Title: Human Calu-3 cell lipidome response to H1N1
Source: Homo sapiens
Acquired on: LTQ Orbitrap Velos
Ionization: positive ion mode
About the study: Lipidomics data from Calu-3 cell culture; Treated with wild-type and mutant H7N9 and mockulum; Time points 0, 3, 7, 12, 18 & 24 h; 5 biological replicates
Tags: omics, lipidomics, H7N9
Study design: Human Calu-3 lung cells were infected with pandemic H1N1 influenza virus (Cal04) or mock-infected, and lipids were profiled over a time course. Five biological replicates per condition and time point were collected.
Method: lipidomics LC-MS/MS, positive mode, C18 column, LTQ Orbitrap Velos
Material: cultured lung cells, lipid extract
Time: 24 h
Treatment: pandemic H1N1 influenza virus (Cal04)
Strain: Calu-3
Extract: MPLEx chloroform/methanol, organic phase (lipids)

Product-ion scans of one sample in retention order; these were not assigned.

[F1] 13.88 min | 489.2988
<x>376.153 377.145 431.363 432.253 433.214</x>
<h>64 119 33 270 999</h>

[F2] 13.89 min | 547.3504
<x>251.737 304.174 475.753 486.462 487.334 488.463 489.221 511.477 529.585 531.120 538.293 539.081</x>
<h>45 41 35 48 999 42 44 44 99 32 565 277</h>

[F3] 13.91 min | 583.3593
<x>505.301 525.260 525.872 547.475 565.289 566.329</x>
<h>42 999 46 35 107 94</h>

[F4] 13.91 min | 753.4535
<x>98.983 133.084 147.079 155.045 211.107 215.005 233.188 267.168 277.213 278.215 531.254</x>
<h>999 149 40 244 216 32 44 107 85 37 111</h>

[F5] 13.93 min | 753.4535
<x>211.127 267.092 321.328 487.291 691.057 693.274 735.511 736.559 753.447</x>
<h>103 999 31 32 30 282 374 405 51</h>

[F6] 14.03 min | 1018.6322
<x>531.224 532.297 568.312 959.894 1000.498 1001.787</x>
<h>924 999 31 50 47 33</h>

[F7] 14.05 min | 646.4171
<x>142.129 160.144 264.163 313.913 342.122 380.991 383.343 393.091 417.236 428.052 466.504 487.346 505.322 518.276 537.110 541.385 545.445 572.531 584.226 586.383 600.429 601.315 602.243 611.205 628.344 629.281 637.441 638.258</x>
<h>135 456 57 54 59 70 153 57 62 184 70 67 87 57 53 67 122 102 78 916 75 121 72 108 999 348 208 102</h>

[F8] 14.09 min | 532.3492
<x>319.105 375.168 431.229 487.291 532.349</x>
<h>42 999 811 291 55</h>

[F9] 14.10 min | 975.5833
<x>319.106 320.109 375.167 376.171 377.173 431.229 432.232 433.236 488.295</x>
<h>138 120 962 999 357 257 370 147 53</h>

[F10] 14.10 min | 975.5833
<x>263.024 319.078 320.145 375.177 376.193 377.152 431.222 432.223 433.229 487.300 488.291 489.304</x>
<h>54 126 73 503 543 180 319 457 225 609 999 545</h>

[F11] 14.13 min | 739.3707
<x>253.168 358.368 407.320 465.274 496.178 531.296 545.361 593.447 598.644 639.647 641.606 664.274 676.363 679.257 681.416 683.565 708.576 720.790 721.416 722.114</x>
<h>220 33 31 49 41 48 999 34 45 36 64 38 35 164 34 34 75 201 151 34</h>

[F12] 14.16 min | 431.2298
<x>98.983 263.043 319.106 375.168</x>
<h>125 85 525 999</h>

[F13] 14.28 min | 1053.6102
<x>310.922 399.366 483.305 551.146 567.337 585.285 651.354 756.961 802.485 963.329 997.489 1011.426 1017.712 1027.215 1031.328 1035.351 1047.885</x>
<h>98 45 180 309 124 500 49 34 51 49 999 84 108 121 243 176 47</h>

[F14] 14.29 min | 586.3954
<x>309.320 411.284 415.298 431.328 441.395 487.278 507.555 525.284 526.287 527.312 528.255 529.263 530.392 542.335 543.518 544.450 545.297 547.270 551.409 563.310 568.886 569.528 570.139 576.400</x>
<h>85 48 30 163 31 612 32 440 562 195 42 48 35 38 33 44 202 70 53 35 999 723 32 42</h>

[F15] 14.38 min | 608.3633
<x>153.079 184.064 220.997 408.036 436.416 478.267 488.167 510.496 512.695 521.506 530.436 548.276 549.244 550.410 552.342 553.316 564.498 584.053 591.199 608.372</x>
<h>53 50 38 31 44 60 122 44 81 88 45 156 335 67 376 97 63 37 987 999</h>

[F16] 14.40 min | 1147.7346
<x>330.119 434.445 456.932 485.548 527.370 531.383 536.549 597.101 605.969 616.336 618.979 661.248 682.823 749.358 785.923 814.022 823.351 832.296 871.846 994.596 1027.150 1060.771 1084.779 1113.948 1123.459 1125.240</x>
<h>195 220 119 198 111 999 250 394 162 297 137 149 101 160 167 309 208 143 106 201 245 630 469 157 291 284</h>

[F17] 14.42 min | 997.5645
<x>102.075 237.066 375.149 509.272 510.276 511.279 531.255 624.427 639.722 786.961 802.893 864.145</x>
<h>38 30 96 535 999 552 102 38 40 39 37 40</h>

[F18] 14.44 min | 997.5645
<x>509.297 510.292 511.250</x>
<h>503 999 541</h>

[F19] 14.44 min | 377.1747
<x>119.084 263.044 264.047 265.049 319.104 320.109 321.112 377.174</x>
<h>35 102 362 473 33 326 999 482</h>

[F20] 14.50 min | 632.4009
<x>146.009 487.291 547.325 558.236 572.222 574.359 576.268 587.359 589.243 614.457 615.540</x>
<h>331 36 230 31 60 71 31 43 42 999 161</h>

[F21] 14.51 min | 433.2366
<x>320.912 322.855 376.200 377.155</x>
<h>241 174 281 999</h>

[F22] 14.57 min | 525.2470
<x>241.095 247.135 283.332 289.750 338.176 387.738 402.783 436.959 439.268 455.748 469.182 475.343 508.006 523.329</x>
<h>415 192 219 236 798 454 115 299 240 272 999 474 249 237</h>

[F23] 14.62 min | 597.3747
<x>242.196 313.222 337.107 429.302 439.206 449.359 467.363 491.262 509.330 512.869 526.868 535.488 540.991 542.320 553.241 554.459 570.879 579.399 580.620 582.257 585.474 586.985</x>
<h>95 399 286 180 95 271 95 158 114 194 196 432 999 360 363 262 226 473 370 86 308 417</h>

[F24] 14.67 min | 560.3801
<x>166.014 177.157 240.120 277.333 286.249 347.338 361.332 404.368 415.466 431.333 487.266 488.514 500.355 501.205 505.279 507.309 515.527 524.607 529.396 533.862 535.146 542.311 543.316 547.047 550.805</x>
<h>59 31 33 106 31 63 58 38 57 126 999 36 154 33 88 107 132 61 45 92 54 199 960 50 105</h>

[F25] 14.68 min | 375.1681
<x>263.044 319.106 375.168</x>
<h>471 999 560</h>

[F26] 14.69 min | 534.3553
<x>195.000 320.109 375.170 376.171 377.174 431.230 432.232 433.236 488.293 489.297 534.351</x>
<h>73 34 158 700 921 32 397 999 63 428 86</h>

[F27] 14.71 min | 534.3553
<x>432.406 433.224 488.381 489.325</x>
<h>97 185 201 999</h>

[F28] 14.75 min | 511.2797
<x>102.896 169.024 184.135 299.196 310.254 361.208 367.753 383.390 418.287 454.282 455.238 492.416 493.114</x>
<h>72 77 53 41 91 50 30 69 97 104 999 86 46</h>

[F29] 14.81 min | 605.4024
<x>151.199 265.284 267.327 487.419 516.209 529.345 531.657 543.582 545.254 546.445 547.411 548.175 549.350 550.451 562.472 569.515 587.491 588.548</x>
<h>33 273 82 32 32 102 37 53 119 240 999 31 142 67 95 31 62 97</h>

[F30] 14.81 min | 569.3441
<x>133.085 376.159 431.217 475.167 510.277 511.279 513.219 531.229</x>
<h>62 50 42 40 176 999 82 80</h>

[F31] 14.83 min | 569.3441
<x>437.253 449.141 457.250 489.004 495.322 497.187 509.295 510.384 511.319 512.112 513.301 514.278 533.324 534.322 551.121 552.185 554.694 557.481 560.541</x>
<h>32 46 46 39 37 110 66 135 999 30 241 43 70 40 193 137 37 33 257</h>

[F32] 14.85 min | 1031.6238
<x>291.268 308.182 309.071 509.410 511.585 528.334 530.270 532.340 543.275 545.167 617.439 661.666 722.778 811.740 812.617 879.697 919.091 920.760 946.488 970.762 973.624 974.499 975.465 976.551 995.065 1012.937 1013.695 1014.750</x>
<h>39 39 78 41 37 83 58 44 74 54 47 39 37 43 36 76 50 53 72 55 49 571 999 165 56 126 435 424</h>

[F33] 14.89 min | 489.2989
<x>319.104 320.110 321.112 375.169 376.171 377.174 433.234</x>
<h>51 191 222 104 636 999 124</h>

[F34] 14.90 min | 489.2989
<x>376.175 377.163 432.277 433.236</x>
<h>67 111 290 999</h>

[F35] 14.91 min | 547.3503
<x>389.188 443.055 475.349 486.455 487.375 488.405 492.567 529.546 530.613 538.511</x>
<h>38 43 172 61 999 102 32 93 54 107</h>

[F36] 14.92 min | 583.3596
<x>283.211 339.146 341.405 393.258 395.111 437.367 449.191 473.258 487.407 495.490 523.643 525.354 527.009 530.526 541.465 564.121 565.271 566.324 571.783 574.607 575.360</x>
<h>34 34 41 45 31 47 90 137 93 38 43 999 39 31 41 44 196 176 70 77 61</h>

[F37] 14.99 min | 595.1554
<x>223.052 271.185 279.126 335.231 389.073 407.124 449.327 483.034 509.172 510.147 539.126 540.180 565.164 566.160 576.482 577.360</x>
<h>38 104 126 271 62 59 115 175 67 33 999 76 476 144 31 44</h>

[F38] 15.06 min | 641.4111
<x>286.077 323.128 343.192 381.826 395.342 477.480 509.459 510.426 521.243 531.269 535.052 543.290 545.395 553.180 555.307 556.264 560.278 565.572 568.153 578.516 581.291 585.307 589.500 595.093 597.159 623.394 624.447 633.181</x>
<h>151 157 217 183 178 151 176 285 275 164 176 166 999 316 155 319 244 233 183 275 429 678 169 248 341 992 301 478</h>

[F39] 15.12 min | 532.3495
<x>319.106 375.168 431.230 487.292 532.348</x>
<h>37 999 830 266 46</h>

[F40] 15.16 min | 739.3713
<x>194.950 253.105 405.325 441.280 497.054 545.322 557.258 591.615 637.287 641.177 654.121 676.117 679.266 681.273 694.957 701.232 707.380 720.539 721.259 722.337</x>
<h>43 284 38 56 38 999 35 33 32 62 46 59 358 156 51 49 58 57 66 62</h>

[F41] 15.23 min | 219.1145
<x>107.140 121.164 137.111 141.046 150.065 163.145 177.141 178.050 201.070</x>
<h>44 31 49 999 53 312 124 125 311</h>

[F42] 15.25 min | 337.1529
<x>121.095 147.095 163.157 175.203 175.976 179.194 187.106 189.118 193.062 197.207 223.246 233.238 255.155 259.130 275.072 277.137 279.195 283.142 291.205 293.095 301.220 302.270 319.301 320.169 327.909</x>
<h>33 57 55 43 40 47 42 31 32 32 43 65 40 40 45 192 82 37 113 110 188 31 999 107 34</h>

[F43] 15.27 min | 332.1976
<x>139.107 169.166 178.081 203.257 211.044 212.236 219.052 222.171 240.265 252.207 253.923 255.193 258.184 271.217 272.144 274.301 286.216 288.071 290.278 296.105 297.166 314.117 315.086</x>
<h>34 32 52 37 103 70 308 43 30 39 34 63 36 71 36 37 54 58 784 81 344 999 162</h>

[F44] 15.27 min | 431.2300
<x>98.983 208.951 210.947 318.919 320.916 375.167</x>
<h>999 364 180 33 61 74</h>

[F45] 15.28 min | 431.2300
<x>209.016 210.946 318.919 320.902 375.190 413.162</x>
<h>104 54 479 999 756 40</h>

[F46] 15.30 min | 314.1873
<x>219.156 236.110 296.287 297.175</x>
<h>744 33 201 999</h>

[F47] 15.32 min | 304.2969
<x>108.058 111.114 113.026 122.100 141.123 170.116 185.178 187.108 190.087 193.064 212.201 215.216 219.277 219.944 226.192 243.868 246.139 247.098 258.270 259.079 262.091 268.176 269.141 272.122 286.112 287.158 292.012 304.297</x>
<h>29 19 56 45 30 20 17 24 41 41 301 20 27 29 24 47 19 29 26 28 68 44 52 24 177 418 20 999</h>

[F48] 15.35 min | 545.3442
<x>184.113 219.160 239.172 255.140 258.201 339.175 341.276 363.171 375.258 381.207 387.350 407.302 433.184 461.167 469.425 477.947 481.309 485.327 486.524 487.476 501.405 503.189 504.280 513.182 516.142 526.774 527.451 528.332</x>
<h>109 102 100 194 107 87 91 230 121 101 105 274 110 129 217 229 113 185 327 310 320 90 108 114 112 358 999 602</h>

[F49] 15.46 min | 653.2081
<x>313.209 351.246 367.273 369.322 403.212 499.315 509.323 521.259 527.142 531.265 532.107 535.282 541.311 553.394 568.406 589.784 591.042 593.271 594.697 595.324 597.345 605.139 609.121 617.272 634.427 635.383 636.300 642.133</x>
<h>114 101 121 106 153 125 166 110 94 131 113 176 93 106 148 126 122 377 85 90 922 120 190 190 184 985 999 111</h>

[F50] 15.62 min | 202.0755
<x>113.120 128.094 142.109 156.109 160.204 161.058 184.185 185.108 196.092</x>
<h>49 50 116 90 83 143 999 351 48</h>

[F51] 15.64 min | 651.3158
<x>171.084 337.226 466.386 493.653 509.358 510.303 511.256 514.180 523.405 530.193 531.351 547.639 553.391 557.582 566.196 575.644 577.736 588.298 590.327 591.195 592.806 593.726 595.334 606.929 615.006 623.392 633.389 634.258</x>
<h>76 999 130 112 115 92 110 105 97 114 785 111 197 73 121 187 88 96 99 177 392 181 77 293 88 76 571 127</h>
